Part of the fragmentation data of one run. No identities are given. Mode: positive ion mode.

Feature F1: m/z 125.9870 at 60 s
116.9325 999
110.9773 251
99.1799 72
97.9568 67

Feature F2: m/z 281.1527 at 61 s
263.9012 230
260.9154 178
255.1389 161
255.0276 156
252.9171 189
251.9098 383
235.0887 159
226.8956 167
224.1013 167
222.9439 167
221.9287 159
208.0433 271
206.8766 172
204.9547 167
197.0294 170
196.9121 186
191.0470 159
182.8997 172
181.9160 167
167.9725 170
165.0296 164
152.9620 175
146.9056 178
140.0005 164
138.0809 318
137.0142 192
136.0762 999
133.9887 216
120.0568 167
119.0523 413
107.0469 170
100.9558 197
100.0778 153
98.9889 153
98.0663 178
92.0564 161

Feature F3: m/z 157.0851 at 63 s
152.9540 537
143.8485 70
142.9845 283
140.9559 239
139.1283 99
139.0672 144
138.9475 249
135.9725 278
134.9789 308
134.9426 999
133.9811 577
124.9701 308
122.9504 313
121.9277 283
118.9332 229
116.9308 502
115.9703 929
107.0501 109
106.9623 959
97.9594 328
88.9564 338

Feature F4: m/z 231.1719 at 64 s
213.9522 320
209.9509 422
204.0866 371
201.8976 382
197.0713 365
194.9120 634
192.9553 285
191.9365 360
187.9403 314
185.9045 480
174.9985 314
170.9675 634
168.9261 325
160.9112 274
158.9782 274
143.9988 325
142.9857 285
142.9286 337
141.0197 285
140.9178 394
139.0883 382
134.9441 331
133.9807 417
132.0994 337
130.0783 360
127.9421 365
127.0230 285
127.0051 371
119.9511 314
118.9180 303
116.9288 314
112.0913 337
105.0743 285
100.9697 325
97.9923 999
97.0254 314

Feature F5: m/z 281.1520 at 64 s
269.9272 666
266.1169 339
260.9107 373
254.1512 327
237.8837 356
235.1382 350
227.8848 310
215.8880 454
212.9200 390
211.8961 425
206.9196 362
186.0733 321
182.9374 321
175.8921 327
174.0614 454
173.0818 373
173.0478 339
167.9132 339
152.9487 310
149.0238 442
137.0777 614
136.0742 999
130.0689 327
129.1018 586
123.0839 310
123.0464 344
120.0848 488
119.0501 603
118.0687 586
116.0726 350
112.0891 350
109.0693 333
107.0501 344
105.9984 310
92.0575 333
91.0531 327

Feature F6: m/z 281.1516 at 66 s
263.9082 408
245.8980 640
243.0902 415
242.9227 415
241.7361 450
240.1637 436
235.9721 492
232.9269 443
215.9655 542
203.0360 401
198.9757 450
198.1512 408
195.9135 415
193.9435 457
192.9829 422
178.9087 436
166.1077 577
163.0617 415
157.9685 422
149.0603 394
145.0660 520
136.0800 999
130.0885 394
129.0973 401
122.0234 443
121.0675 443
120.0832 760
119.0493 401
112.0913 485
110.0718 436
107.0480 809
106.0711 556
104.0567 443
103.0569 753
101.9504 408
92.0565 401

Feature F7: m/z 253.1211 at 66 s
248.9462 268
238.9131 252
236.9498 723
235.0955 227
234.9499 735
232.0145 483
230.9295 516
219.9443 231
216.9296 305
203.9416 227
198.9206 999
188.9648 227
183.9186 231
172.9745 272
168.9308 227
167.9184 349
164.9265 443
160.9314 268
155.9340 272
155.9141 296
155.0109 231
153.0349 227
149.0579 268
140.0052 272
139.0860 248
135.9679 296
130.9331 248
129.1063 260
126.0917 244
125.0279 256
121.0872 410
120.0816 743
110.0701 296
100.9898 284
100.0380 272
97.9943 235

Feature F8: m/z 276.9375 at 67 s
269.1318 255
268.0587 226
266.9520 226
261.9292 222
256.0712 237
248.9516 226
234.9508 514
232.9279 340
232.9005 240
230.9370 392
219.0533 218
216.9508 359
212.9309 263
210.9527 233
209.1270 229
195.9146 244
195.0815 292
194.9103 422
190.1266 226
186.0868 229
180.9537 344
178.0897 270
168.9274 222
165.9000 218
152.9540 999
147.1163 351
136.9292 237
134.9427 414
131.0470 233
130.0995 311
126.1028 226
120.0841 215
119.0482 248
117.0545 248
110.0692 263
98.0593 403

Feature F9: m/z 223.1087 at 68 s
204.9062 116
199.9229 154
199.0684 146
196.9512 104
176.9892 142
170.9623 99
168.9257 142
168.1015 109
163.9626 191
158.9732 187
154.9530 137
152.9558 333
150.9420 170
149.0408 104
142.0496 130
141.0669 144
140.9618 255
139.0320 161
138.9100 99
136.9296 132
136.0097 175
134.9439 293
133.9219 125
132.9724 97
132.0834 118
130.0488 111
129.0928 146
122.0791 116
121.0848 144
120.0817 999
117.0588 149
116.9331 198
107.0542 151
103.0546 128
101.9500 109
84.0140 163

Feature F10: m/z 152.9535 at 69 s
135.9447 176
135.1037 161
134.9419 999
118.9310 196
116.9311 572
106.9616 212

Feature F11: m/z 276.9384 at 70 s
272.9160 331
263.0481 325
254.9418 320
252.0014 320
239.9324 378
235.9568 331
234.9533 459
230.9333 325
228.0753 372
222.0147 337
215.1357 349
208.0462 325
198.9631 441
198.9336 343
194.0461 378
186.9348 360
172.0512 343
170.9668 465
169.9567 389
165.9021 999
163.9422 453
163.0287 360
162.9321 709
161.0526 412
152.9513 726
149.0238 627
136.9352 372
136.0734 424
134.9425 773
120.0819 645
116.9296 395
114.1019 349
112.9928 349
110.0713 587
98.9719 325
93.0694 395

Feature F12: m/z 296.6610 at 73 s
279.9188 579
278.9014 561
278.1563 552
271.1107 561
270.9162 579
261.9260 543
258.8750 535
257.8801 543
257.2509 570
251.1050 605
244.0686 596
240.8921 701
240.1020 543
239.8769 605
238.0157 745
234.9552 561
234.9033 911
230.9335 885
225.8895 614
214.9134 859
212.9359 579
207.0570 631
206.1273 648
198.9532 543
186.1303 535
173.1290 631
170.1436 535
170.0398 561
155.0877 543
147.1203 631
129.1026 999
128.1087 639
119.9554 543
110.0964 535
104.0527 587
95.0982 543

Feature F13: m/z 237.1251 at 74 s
234.9517 325
220.9337 212
218.9380 357
216.9230 230
208.0433 219
204.9433 215
200.9265 328
197.9271 212
194.9079 208
191.9227 261
190.0634 212
178.9202 261
173.9379 254
173.1264 244
170.9635 219
168.9253 240
166.9372 226
165.9000 293
164.9248 222
152.9576 208
148.0770 999
147.1155 265
146.9128 240
146.1010 233
143.9416 272
134.9445 357
133.0848 215
132.0834 251
130.0654 332
128.9232 233
124.0950 226
120.0811 625
116.9327 268
103.0588 265
101.9520 212
93.0732 222

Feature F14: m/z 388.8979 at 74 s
370.8826 692
370.3827 632
354.8846 726
343.2266 623
343.1713 521
329.8970 546
328.9217 563
328.8784 563
314.8472 854
314.6707 623
311.8843 572
310.9182 658
304.9258 675
293.8721 521
288.0883 529
278.1554 529
276.9684 555
267.1406 572
265.8735 546
260.9236 580
260.0965 572
258.8846 546
241.0806 563
233.9008 546
218.1353 512
187.1118 999
170.9545 563
170.1046 632
165.0270 598
159.0824 666
149.0287 572
146.9876 683
141.0693 546
134.9464 563
127.0500 512
110.0670 580

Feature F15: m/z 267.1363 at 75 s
264.9062 427
254.0560 375
249.9480 572
238.9592 401
236.9484 815
234.9449 605
230.9337 506
221.9228 408
218.9471 368
217.1136 467
216.9640 447
212.9229 427
190.0634 506
180.9573 408
179.9110 368
176.9016 434
173.9286 421
167.1095 394
166.0923 388
163.9040 381
161.9176 500
157.9135 453
152.9561 414
143.0476 375
142.0615 401
136.0816 381
134.9395 618
132.9035 361
129.1046 565
120.0815 999
113.0690 467
111.0591 361
110.0776 539
108.0408 368
103.0554 664
98.0573 427

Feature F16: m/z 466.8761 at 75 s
453.2192 442
429.8032 410
409.7269 570
409.4893 493
392.8385 384
389.8125 391
388.8955 480
379.8415 468
375.9379 442
372.8900 410
370.8794 570
368.8844 512
363.2966 506
362.0648 410
359.8642 397
353.8788 506
352.8715 999
351.8777 391
342.8322 416
342.3643 391
341.2531 403
334.8640 659
332.8652 487
328.8784 378
324.0420 461
318.1825 512
316.8577 378
310.9227 429
301.9098 423
293.8994 378
293.8755 378
240.1326 410
199.0543 442
152.0689 403
133.0619 442
103.0542 403

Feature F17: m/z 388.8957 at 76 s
370.8907 525
368.3631 525
366.8825 467
352.1961 474
343.2108 999
342.1544 467
334.8581 474
331.9142 496
330.9263 611
329.8795 489
325.8644 546
324.3394 546
321.3820 668
314.8790 467
313.1157 582
310.8904 518
307.1819 546
307.0633 532
306.9099 467
301.7196 474
299.9249 604
291.1423 539
289.0373 503
258.9166 496
243.1430 518
237.1506 532
232.9370 481
232.0842 481
224.8915 467
218.1735 503
215.9100 503
188.0775 474
149.0242 956
141.0693 546
129.1025 604
125.0702 460

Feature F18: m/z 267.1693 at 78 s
258.1678 224
246.8906 220
244.9400 239
231.9326 257
230.9352 246
229.9335 287
229.8883 224
225.0856 253
221.9214 257
219.0091 250
215.1445 224
214.9300 224
213.9190 302
208.0290 239
203.1210 261
198.9532 350
194.9175 257
189.0633 246
179.9030 227
175.1301 313
174.9985 253
173.1292 388
169.0654 220
169.0322 250
162.9434 310
147.1131 563
146.0596 227
139.0719 257
132.9058 257
130.0842 302
129.1030 999
121.0850 257
120.0832 593
115.0877 231
110.0715 216
102.0563 432

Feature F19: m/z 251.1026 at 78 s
248.9396 322
238.9469 550
238.9179 312
237.9696 301
234.9473 793
232.9677 291
230.9305 328
216.9341 613
212.9187 307
208.9399 486
201.9397 333
200.9435 354
198.9202 999
194.9165 460
194.0239 296
182.9401 317
181.9482 344
181.0714 317
177.9171 671
176.0928 349
168.9179 291
167.9184 634
164.0824 296
163.9703 344
160.9920 375
155.9265 307
152.0296 386
140.9187 307
134.9427 433
133.9795 365
130.0682 380
127.0343 296
123.0177 291
116.9360 333
103.0542 296
97.9943 344

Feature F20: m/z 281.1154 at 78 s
270.9168 363
269.9192 466
268.0620 460
263.9112 551
256.0903 351
251.9256 351
249.9363 400
249.0499 363
240.9277 333
239.8769 351
234.9796 351
232.8975 430
229.9154 381
226.9166 333
209.8764 406
205.1313 333
202.0475 333
200.9485 406
182.0636 333
175.9344 357
175.0866 654
172.0790 490
156.0235 363
152.0541 381
136.0804 545
132.0148 418
125.9889 563
121.0872 345
120.0820 999
119.0526 406
118.0687 357
116.9318 400
103.0522 375
101.9496 400
93.0732 339
93.0348 345

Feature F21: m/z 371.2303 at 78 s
359.2445 345
354.8884 805
331.1924 345
325.3509 400
321.8710 400
318.9356 454
312.8833 375
306.9901 345
299.9005 351
297.1668 375
295.1290 424
293.8653 351
280.1039 400
279.1188 357
271.9404 357
269.9160 381
259.0159 363
254.1227 388
250.0905 418
243.9505 369
230.9305 381
220.0755 448
219.0739 400
218.0177 345
214.1240 345
206.1273 418
204.0098 454
197.1293 502
196.9651 339
174.1334 351
147.1141 696
143.0190 333
130.0874 460
129.1037 999
112.0870 424
98.9977 345

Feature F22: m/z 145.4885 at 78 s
143.9846 236
143.0773 175
142.9894 427
142.0638 114
136.9443 248
135.8681 84
134.9927 76
134.9452 225
133.9797 999
125.9732 446
124.9746 206
124.0180 191
122.0241 191
119.0656 229
118.0647 469
116.9320 187
115.9672 233
106.9605 252
106.0041 183
104.0069 229
100.9898 244
97.9579 236
88.9537 393

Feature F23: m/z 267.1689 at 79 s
251.1145 269
247.9267 289
239.9324 333
234.9338 318
234.1461 382
233.9861 269
230.9330 509
222.0948 299
221.9347 353
214.9373 299
212.9229 343
211.1075 284
209.0547 294
205.1228 264
197.1020 313
193.1046 441
191.1763 304
191.1158 289
183.8943 328
176.9045 269
173.1248 627
171.9682 274
171.0846 264
170.9623 269
167.0917 304
166.0864 646
166.0410 323
162.0569 372
159.0743 284
155.1174 279
134.9418 284
133.1078 304
130.0900 607
129.1047 524
120.0820 999
113.0690 309

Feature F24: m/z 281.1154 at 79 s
277.9198 285
269.9275 223
260.9140 237
252.1184 240
251.9351 223
244.9151 265
239.0762 226
237.9000 282
237.0311 209
236.1097 219
230.9366 320
229.0140 205
201.9060 282
197.2250 247
192.9691 219
172.0231 324
171.9552 233
164.9273 240
163.0211 237
155.0109 233
150.0265 212
145.0565 209
139.1071 209
136.0761 567
130.0669 226
121.0828 240
120.0821 999
119.0514 310
118.0638 390
117.0739 258
116.0704 216
115.0905 219
113.0584 247
110.0296 233
103.0542 223
94.0627 205

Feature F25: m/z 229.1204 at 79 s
213.9231 295
212.9230 301
210.0663 307
209.1298 335
201.9400 301
200.9495 670
199.9454 307
194.9017 340
191.9446 329
176.9837 999
172.9797 301
168.9566 290
166.9424 375
164.9282 284
162.9399 369
161.9328 375
158.9682 290
156.9770 358
151.9781 290
146.9139 284
143.9536 420
139.0766 312
138.9640 284
136.9374 431
135.0135 324
134.9418 670
132.9930 409
132.9311 346
128.9390 284
119.0830 290
118.9465 329
116.9325 386
116.0698 352
112.0809 375
110.0744 324
100.9318 352

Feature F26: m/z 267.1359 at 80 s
262.0806 216
256.9764 241
256.1094 208
253.9450 212
244.9400 212
230.9331 219
228.0092 251
226.9496 205
209.8990 201
205.9331 216
192.9636 241
188.0767 208
187.9048 216
187.1090 251
180.9547 377
178.0658 234
176.9018 241
173.1334 216
170.0657 219
170.0112 223
166.0923 205
164.9222 205
162.0316 230
159.0660 259
150.0753 248
147.1107 237
137.0329 219
134.9414 302
131.0653 216
130.0876 510
129.1021 255
127.0612 244
124.0618 255
121.0873 309
120.0802 999
119.0743 237

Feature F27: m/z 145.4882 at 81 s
143.0738 180
143.0500 168
142.9814 320
140.9700 215
140.9511 211
135.9749 246
134.9799 222
134.9406 351
133.9803 999
127.9781 203
125.9722 246
124.9749 351
124.0133 203
122.0132 129
118.0667 620
117.0578 168
116.9328 363
115.9700 226
115.0563 254
112.9759 66
112.9611 211
106.9631 714
106.0074 230
97.9962 172
97.9597 230
91.0510 172
88.9526 421

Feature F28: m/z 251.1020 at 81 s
248.9451 741
236.0363 483
234.9473 833
216.9343 524
212.9113 649
207.9515 624
204.8521 558
203.9427 491
200.9477 475
199.9270 491
198.9236 833
197.9551 583
194.9048 724
191.9462 541
182.9360 624
179.9124 566
178.9168 491
175.0116 549
173.9260 491
169.9144 466
169.0343 516
167.9200 708
163.9397 466
162.9396 833
158.9263 858
152.9551 558
136.0608 549
134.9401 999
133.0275 533
130.0669 599
125.9866 549
119.0439 508
116.9297 533
110.0692 491
110.0233 475
93.0463 508

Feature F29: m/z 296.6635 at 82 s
286.1281 472
280.1505 543
279.9059 503
278.9013 606
275.9591 496
269.8949 480
267.9153 496
262.9577 621
261.9034 574
260.9094 480
253.0958 519
253.0546 629
250.9410 700
248.1493 496
232.9317 527
230.9263 527
221.9376 582
221.0905 496
216.9787 574
215.8924 551
214.9198 621
209.9422 480
199.9088 527
182.9401 511
176.1509 503
161.0678 519
147.1155 480
140.9181 480
136.0741 535
133.9795 503
130.0867 724
130.0533 558
129.1049 999
115.9718 582
112.0533 503
102.0365 472

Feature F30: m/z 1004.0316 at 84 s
950.6706 67
945.9916 178
945.8496 115
945.2233 71
945.0601 155
945.0021 275
944.8746 93
943.9905 999
928.1079 53
927.2532 111
926.5080 138
922.0548 226
917.5219 67
893.4420 169
857.7853 75
829.4619 209
825.5974 53
819.8205 120
817.0535 75
814.5410 93
814.3535 111
813.2748 244
788.5498 275
753.5596 133
748.9175 209
748.6942 235
719.1765 222
715.7967 133
413.0734 49
398.0363 195
249.0687 298
117.9693 58

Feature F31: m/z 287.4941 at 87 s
261.0516 999
260.9207 655
248.9305 613
248.1336 479
245.9377 512
244.9182 479
243.0507 755
242.1478 479
242.0580 512
239.9386 512
229.9426 504
226.9066 789
223.1400 520
220.9337 579
218.9414 537
210.8776 529
206.8967 571
205.0515 697
203.9018 562
203.0558 571
199.1089 520
199.0908 546
198.0083 579
194.9079 487
188.9374 520
186.0678 470
186.0271 613
181.1169 487
178.9285 588
174.9063 512
170.0553 571
168.9257 479
157.1042 537
147.0407 579
129.0995 789
118.0903 596

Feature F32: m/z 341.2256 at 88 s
332.7335 367
330.4069 367
320.8827 351
318.2216 296
316.9094 301
316.3180 311
315.9323 341
312.2078 301
311.8843 387
300.8989 331
296.9193 693
294.9581 316
294.9182 497
289.1456 291
282.9088 291
281.8920 377
278.9176 341
273.1199 331
270.9272 296
269.9781 291
262.9295 356
262.0226 346
254.1709 341
244.9174 999
242.1230 331
239.0762 346
222.9379 301
213.1292 326
211.0684 291
200.8639 351
188.9374 321
156.0757 346
129.1019 306
128.0051 296
124.9745 326
120.0775 326

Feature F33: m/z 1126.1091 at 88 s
1115.9373 162
994.8945 151
943.9835 334
924.0380 147
922.9761 140
922.0334 352
887.7225 144
585.4370 155
249.0610 183
207.8597 158
207.0542 155
206.1331 57
206.0931 172
205.1004 999
203.0501 140
189.0767 327
188.8417 36
188.0715 888
159.0936 54

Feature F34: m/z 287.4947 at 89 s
279.0742 333
267.8925 318
263.9106 297
256.9062 328
256.0903 307
254.1417 348
253.1021 282
247.1627 318
244.9244 302
243.9816 297
235.0162 343
233.0889 297
230.8942 287
229.1609 328
223.0330 348
220.9277 297
220.9011 318
214.0570 302
210.8747 302
202.8896 292
188.9730 292
187.0655 348
185.9158 430
185.1053 359
184.0130 400
177.9915 343
176.9945 333
163.9524 307
156.0135 307
152.0051 394
129.1047 999
128.1065 318
127.0889 328
126.1118 333
110.0630 312
101.9541 348

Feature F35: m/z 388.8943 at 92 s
374.3498 512
374.1072 371
371.3715 371
368.8805 653
360.2191 403
355.8922 647
346.9013 416
344.3668 397
340.4007 461
338.8969 461
336.9031 429
336.8756 621
321.8746 397
319.8817 397
318.3210 487
312.9100 416
290.9115 416
276.8624 468
263.8847 429
256.8967 384
256.8712 416
248.9870 442
239.9447 429
218.0971 519
217.0461 403
208.1094 397
188.1040 391
186.0841 397
185.9023 391
173.0583 403
149.0232 480
148.0560 378
143.1192 577
143.0143 435
134.9441 999
113.0732 371

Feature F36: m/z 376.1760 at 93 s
373.9494 460
365.2034 452
356.8869 642
354.9091 785
353.8676 468
340.8932 476
325.8824 539
320.8833 539
312.9169 777
306.8994 563
300.9319 500
297.8980 468
294.9001 468
290.0058 452
288.8885 507
285.8622 523
276.8914 547
274.8791 547
272.8881 460
270.8691 452
268.9424 484
233.8948 460
226.1498 587
199.0692 547
194.9148 516
191.9227 523
187.0927 999
183.1213 563
182.0663 555
178.0233 500
171.0144 531
168.1273 460
153.0669 769
143.1216 500
126.0559 460
113.0690 500

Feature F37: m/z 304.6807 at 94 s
303.1583 307
299.9109 256
280.9339 256
279.9340 316
274.0605 297
266.9434 283
264.9041 358
263.9086 562
262.9337 330
260.9220 274
253.1179 335
252.1373 288
245.8988 999
244.9212 428
237.9113 451
230.9316 321
230.0663 265
227.8960 297
220.8893 297
217.0373 316
215.9012 293
212.9229 330
211.9367 265
205.9160 316
194.9176 270
191.0827 274
180.9556 279
162.0290 270
161.1057 251
146.0649 270
145.0445 274
135.0944 251
132.1040 297
130.0647 260
129.1045 720
112.0533 293

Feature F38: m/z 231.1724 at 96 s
216.9289 201
214.9227 227
212.9190 999
209.9653 223
206.9225 257
204.9461 197
194.9108 283
190.9205 236
188.9703 257
182.9455 249
180.9268 244
170.0268 249
168.9283 270
165.8949 257
164.9043 227
158.9330 270
156.9770 193
156.9421 244
154.9910 279
154.0682 214
152.9526 223
146.9128 274
141.0102 189
134.9430 472
132.9586 223
129.0249 227
128.9865 219
128.9503 206
125.0101 240
121.9912 214
116.0691 321
113.9638 240
106.0660 274
99.0630 201
97.9884 249
96.9274 189

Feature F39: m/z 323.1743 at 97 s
321.1644 301
310.1435 317
308.9005 387
304.1652 328
297.9164 526
291.8988 564
282.0826 392
273.0410 365
270.9174 311
268.9327 295
264.8976 317
258.9093 311
243.1133 338
226.8855 333
226.1079 317
222.8755 376
212.9258 398
206.8910 344
180.9467 381
167.0857 317
167.0118 311
166.0875 322
163.0134 311
152.9537 328
149.0603 317
147.1179 338
135.0320 322
134.9414 333
134.0002 306
129.0679 414
120.0819 999
116.9275 295
115.0862 392
113.0713 601
110.0714 306
96.0438 333

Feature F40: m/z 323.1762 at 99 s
310.0839 470
307.9184 492
306.1446 514
299.9053 859
296.6901 463
296.0939 441
280.9072 426
278.8728 463
270.8926 455
269.1778 441
257.0913 426
256.0616 580
255.1421 426
253.0736 485
250.0748 551
246.9875 433
245.9315 573
244.9196 470
244.1216 441
242.9506 448
236.0669 485
221.9347 470
218.9296 426
214.0861 455
186.0597 500
181.0968 661
180.9670 478
166.0912 485
164.9401 448
141.0646 433
136.0770 433
134.9441 448
120.0840 999
115.0841 448
113.0705 654
110.0713 426

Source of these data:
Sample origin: Homo sapiens
Instrument: maXis
Preparation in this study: Sputum extracted sequentially with ethyl acetate then methanol, dried and redissolved in methanol. Bruker maXis qTOF, water/acetonitrile gradient with 0.1% formic acid, 840 s run, positive ion data-dependent MS/MS.
Study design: Longitudinal sputum samples from cystic fibrosis patients were profiled by untargeted LC-MS/MS to see how the sputum metabolome changes through pulmonary exacerbation, treatment and stable periods. The design also examines patient-to-patient variation, including one patient followed over several exacerbations.
Material: sputum
Extract: ethyl acetate then methanol
Method: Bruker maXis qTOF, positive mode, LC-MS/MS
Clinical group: cystic fibrosis
Study: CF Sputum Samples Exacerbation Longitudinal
